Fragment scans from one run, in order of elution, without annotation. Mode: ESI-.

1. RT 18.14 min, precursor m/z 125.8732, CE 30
69.260 100
97.438 94

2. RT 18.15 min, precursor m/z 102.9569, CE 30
59.666 47
68.947 76
68.950 96
97.336 46
97.439 100

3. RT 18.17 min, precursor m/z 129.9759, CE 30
51.606 55
70.635 100
110.579 66
119.631 67

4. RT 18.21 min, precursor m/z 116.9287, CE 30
50.979 100
82.315 98

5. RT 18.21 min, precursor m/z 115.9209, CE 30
54.816 86
62.364 100
71.172 99

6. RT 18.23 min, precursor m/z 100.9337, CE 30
56.090 81
56.093 94
57.472 93
70.633 100
90.364 82
94.293 75
98.090 80

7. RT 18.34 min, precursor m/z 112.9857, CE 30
71.057 90
97.439 100

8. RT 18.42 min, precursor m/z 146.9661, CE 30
50.990 1
58.959 2
61.988 100
78.911 1
87.882 1
87.925 6
90.934 7
102.949 15
103.920 2
105.935 1
123.946 3
146.965 1

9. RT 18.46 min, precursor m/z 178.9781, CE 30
90.998 41
94.979 3
104.928 8
134.988 100
178.978 25

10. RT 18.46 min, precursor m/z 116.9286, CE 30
65.150 100
71.777 86
86.277 90
88.128 88
94.189 92

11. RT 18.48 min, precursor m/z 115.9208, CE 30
50.809 74
57.484 79
59.567 70
86.174 74
97.440 100
99.440 74
107.055 71

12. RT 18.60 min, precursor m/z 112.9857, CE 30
52.024 31
69.533 100
93.969 35
95.622 32
97.439 56

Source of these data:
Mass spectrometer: Thermo Scientific Q Exactive Plus
MassIVE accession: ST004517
